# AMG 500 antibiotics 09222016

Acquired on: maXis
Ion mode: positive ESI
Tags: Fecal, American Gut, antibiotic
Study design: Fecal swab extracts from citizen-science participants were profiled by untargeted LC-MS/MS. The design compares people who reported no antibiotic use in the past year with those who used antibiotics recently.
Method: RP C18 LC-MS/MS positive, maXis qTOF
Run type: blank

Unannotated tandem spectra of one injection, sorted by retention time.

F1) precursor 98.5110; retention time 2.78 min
87.0052	100
90.9450	9
96.0078	81

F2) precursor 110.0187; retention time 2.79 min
87.0026	31
95.0112	19
96.0092	100
97.0115	8
99.0134	9
102.9933	2
105.0135	11
106.0130	19
110.0165	13

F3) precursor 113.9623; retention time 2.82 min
86.0615	19
89.9476	15
90.9465	100
108.9571	14
110.9616	12
113.9614	85

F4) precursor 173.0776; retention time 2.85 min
90.9045	27
99.0074	14
103.9501	8
104.0107	8
122.0186	17
126.9246	18
126.9717	7
131.9258	8
135.9026	5
138.1396	10
146.9972	11
148.9740	8
149.9232	9
149.9419	20
150.0159	9
162.0076	12
167.9530	31
173.0769	100

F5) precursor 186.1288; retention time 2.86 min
84.9653	14
93.0395	11
107.0484	7
113.9591	11
114.9677	7
116.9679	17
117.0689	9
118.9680	16
119.9755	7
121.0451	9
123.0791	9
127.0955	8
131.9753	10
157.9740	8
162.0103	11
163.1087	27
164.1096	15
179.9777	15
180.0125	9
181.1241	100
181.9716	9
182.1200	10

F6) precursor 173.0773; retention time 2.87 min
108.9112	8
117.9586	7
122.0129	9
126.9216	7
130.0635	12
131.9261	8
144.9822	12
149.9355	18
150.0065	6
150.9343	4
151.9409	6
167.9485	14
173.0757	100

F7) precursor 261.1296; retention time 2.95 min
74.9295	4
190.0968	3
193.0311	2
213.9715	6
237.8830	4
249.9081	2
259.1113	4
261.1310	100

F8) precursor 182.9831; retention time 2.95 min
97.9664	16
100.0732	12
108.9614	9
113.9613	11
115.9767	29
116.9706	11
126.9210	15
131.9745	59
132.9576	15
136.9508	19
137.1296	15
141.9586	22
156.1361	20
156.9958	16
157.9801	15
159.9690	100
174.9812	15
177.9538	10
177.9796	32

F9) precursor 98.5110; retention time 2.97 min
87.0031	61
90.9454	12
95.0118	4
96.0086	100
97.0049	10

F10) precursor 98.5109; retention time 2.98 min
86.0089	21
87.0084	12
90.9464	5
96.0068	100

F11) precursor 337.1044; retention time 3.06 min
87.9802	6
133.0766	8
170.9936	9
171.1341	5
189.1108	6
198.9753	7
199.0115	6
199.9872	7
207.9845	7
212.9676	5
276.0749	7
276.1208	6
276.2023	5
279.1560	6
285.8973	6
309.0312	8
309.7082	6
309.8740	6
321.3131	6
322.1964	5
335.2200	11
337.1013	100

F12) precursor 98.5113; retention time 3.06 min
87.0032	78
96.0092	100
97.0091	18

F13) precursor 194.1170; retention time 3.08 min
89.0566	20
109.0983	10
121.0987	19
122.1088	11
133.0841	23
135.0434	23
138.9828	15
155.9779	20
167.9728	7
169.9322	16
194.1157	100

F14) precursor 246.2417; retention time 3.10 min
88.0744	8
93.0697	6
102.0902	11
119.9711	5
161.0829	5
189.9937	4
214.0659	7
228.2267	2
229.0863	4
229.2390	4
232.0876	4
246.2402	100

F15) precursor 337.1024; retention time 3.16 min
99.0796	8
112.9295	5
149.0268	12
191.1812	8
209.0677	8
221.1145	9
253.8396	12
255.0435	10
257.0065	11
259.0403	7
259.1355	8
267.0830	11
297.0408	7
299.9543	10
314.8897	7
316.1422	9
327.9149	7
331.2162	7
335.1767	23
337.1040	100

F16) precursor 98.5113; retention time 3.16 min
87.0030	35
87.9467	6
90.9453	10
96.0089	100
96.1047	6

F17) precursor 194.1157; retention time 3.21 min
87.0416	9
89.0601	11
107.0477	24
118.9475	10
131.9725	9
133.0844	5
135.0450	65
169.9451	13
170.9395	10
181.9951	9
190.9290	8
194.1179	100

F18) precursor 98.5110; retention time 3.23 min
85.0142	3
86.0042	7
86.8888	4
87.0038	53
95.0101	5
96.0087	100
97.0070	15

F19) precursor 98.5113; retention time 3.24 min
75.9843	17
87.0039	46
90.9481	21
96.0073	100
97.0071	16

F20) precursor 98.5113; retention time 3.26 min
87.0017	30
90.9504	17
96.0084	100
97.0109	16

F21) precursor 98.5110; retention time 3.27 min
87.0030	81
96.0082	100
96.0332	3
96.0991	4
96.9036	4
97.0081	21

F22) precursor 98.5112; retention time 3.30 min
87.0028	48
88.0224	13
88.9521	12
90.0008	18
96.0082	100
96.9353	3
97.0056	16

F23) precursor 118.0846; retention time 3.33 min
76.9324	16
92.9473	13
118.0862	100

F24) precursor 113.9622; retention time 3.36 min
90.9461	100
91.9470	36
99.0042	24
100.9390	22
107.9598	18
108.9571	56
109.0089	29
109.9649	12
113.9635	40

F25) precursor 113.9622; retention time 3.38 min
90.9475	67
108.9580	70
113.9622	100

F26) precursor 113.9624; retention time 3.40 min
89.9497	12
90.9465	100
108.9571	35
113.9644	15

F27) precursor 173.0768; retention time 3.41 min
87.0365	14
111.1250	12
142.9569	9
148.9713	16
149.9401	87
150.0126	9
167.9446	22
169.0291	5
173.0786	100

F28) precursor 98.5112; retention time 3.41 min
87.0020	27
96.0102	100
96.0606	3
97.0070	14

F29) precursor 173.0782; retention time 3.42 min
87.9688	7
90.9014	9
99.0032	9
129.1078	7
131.9307	6
144.9823	6
148.9724	3
149.9384	26
150.0108	13
152.0176	7
153.9598	7
173.0764	100

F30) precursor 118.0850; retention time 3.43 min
76.9308	24
85.9363	9
90.9005	6
108.0118	9
118.0830	100

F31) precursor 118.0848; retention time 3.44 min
74.9356	7
92.9516	11
94.9446	8
101.0616	10
113.9607	5
118.0852	100

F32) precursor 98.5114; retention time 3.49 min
87.0021	48
95.0111	29
96.0078	100

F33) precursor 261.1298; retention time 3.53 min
190.9487	7
200.8695	3
208.9565	9
220.9356	9
228.9326	6
232.0537	3
236.8724	3
236.8993	12
247.0887	7
250.9047	5
259.1157	9
261.1282	100

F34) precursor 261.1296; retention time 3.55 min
141.1252	12
151.9780	4
161.0954	8
165.9327	11
170.9667	12
201.9180	8
204.9468	9
255.8792	9
261.1282	100

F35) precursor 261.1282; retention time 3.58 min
109.0588	6
135.1193	12
208.9607	8
213.9674	8
219.1232	9
231.9668	11
241.0108	5
245.8998	13
250.9197	8
256.0098	6
261.1282	100

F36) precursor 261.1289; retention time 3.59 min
105.0337	10
146.1381	11
172.1629	7
201.0163	13
258.0227	5
259.1142	6
261.1296	100

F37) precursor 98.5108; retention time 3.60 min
87.0040	26
96.0087	100

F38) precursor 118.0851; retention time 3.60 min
76.9306	7
97.0139	6
112.9486	5
118.0847	100

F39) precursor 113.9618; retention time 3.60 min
90.9468	100
108.9568	23
113.9601	66

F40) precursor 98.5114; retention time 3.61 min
86.5043	12
87.0053	100
93.3583	5
93.3847	6
96.0077	86
98.5123	80

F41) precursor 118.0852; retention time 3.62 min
76.9281	5
94.9437	7
108.9562	6
118.0851	100

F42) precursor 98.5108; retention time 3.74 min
87.0032	50
96.0097	100

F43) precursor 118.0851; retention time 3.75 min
76.9311	17
94.9392	4
118.0853	100

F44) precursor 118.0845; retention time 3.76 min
76.9241	7
94.9426	12
118.0848	100

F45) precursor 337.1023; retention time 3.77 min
130.9983	9
139.1428	5
186.9286	6
202.8846	2
207.1197	8
212.9513	6
277.2137	5
286.2046	3
315.1266	5
317.2090	12
319.2167	5
332.8653	7
333.1445	9
333.8743	5
335.2369	5
337.1038	100

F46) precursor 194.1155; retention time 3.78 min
87.0421	8
107.0716	4
133.0856	17
135.0072	8
135.0418	19
135.0844	8
148.0265	9
159.8062	3
171.9931	7
190.9859	6
194.1166	100

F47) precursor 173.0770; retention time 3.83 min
118.9391	5
126.9625	5
143.9700	5
149.9392	8
149.9692	10
150.0144	15
151.9377	7
156.9758	5
167.9496	21
168.9458	6
170.9906	6
173.0770	100

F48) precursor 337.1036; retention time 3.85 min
85.0509	19
85.1012	28
89.0608	10
99.9810	14
105.0444	11
124.0893	12
140.9882	10
171.1351	11
172.1437	14
177.9300	13
184.8786	10
210.9269	12
233.1037	16
251.0314	13
263.0380	10
277.0589	23
277.1356	12
295.3633	13
310.9237	13
319.0753	15
335.2151	25
337.1012	100

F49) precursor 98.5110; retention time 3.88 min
87.0024	65
96.0092	100

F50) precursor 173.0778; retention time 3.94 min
81.0410	9
97.9352	14
99.0035	8
107.9494	11
126.9252	9
133.0072	16
143.9772	12
146.9980	10
149.9619	11
150.0156	20
173.0761	100

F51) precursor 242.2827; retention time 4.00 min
112.0466	9
141.0916	13
146.9437	12
164.9881	7
180.8168	9
210.9273	8
219.9460	6
236.8781	10
242.2861	100

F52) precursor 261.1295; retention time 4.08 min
157.8933	10
181.1023	9
233.9163	12
237.8830	12
244.0864	5
244.1804	12
259.1086	17
261.1270	100

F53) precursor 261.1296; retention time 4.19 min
114.0936	11
149.0705	10
199.1419	6
226.9178	7
241.8894	7
259.1115	7
261.1277	100

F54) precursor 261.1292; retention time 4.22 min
80.9452	4
139.9878	5
175.9604	4
192.8775	4
202.1047	5
203.8734	5
204.9225	5
261.1283	100

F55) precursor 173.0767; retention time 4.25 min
84.9371	17
128.1048	9
132.9281	12
146.9944	12
150.0130	30
167.9522	8
173.0785	100

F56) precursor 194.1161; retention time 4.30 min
89.0562	11
135.0438	100
178.0886	8
194.1153	57

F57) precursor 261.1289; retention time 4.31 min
96.0441	8
109.1048	12
111.1155	4
116.9610	6
160.1125	5
166.9056	4
175.1102	8
184.1834	5
249.9531	10
261.1282	100

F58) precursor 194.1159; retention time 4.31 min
84.0949	5
133.0766	9
135.0425	46
151.9596	11
176.0739	14
194.1171	100

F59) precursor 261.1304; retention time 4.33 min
117.9617	6
199.1651	6
200.8654	7
213.0180	9
217.9609	6
244.1766	5
246.9020	7
259.1102	6
261.1288	100

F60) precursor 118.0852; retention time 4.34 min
94.9402	7
103.9551	8
118.0845	100

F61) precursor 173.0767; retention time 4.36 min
90.9007	30
92.9029	20
126.0667	14
143.9709	19
151.0085	12
151.9417	15
153.9555	15
156.8681	5
160.9530	19
173.0764	100

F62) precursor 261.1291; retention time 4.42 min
125.9613	4
161.1071	11
187.9589	7
220.9049	7
227.8957	6
232.1872	3
233.9133	6
241.9401	7
259.1178	7
261.1299	100

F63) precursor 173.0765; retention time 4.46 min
144.9565	15
149.9159	13
167.9692	18
173.0787	100
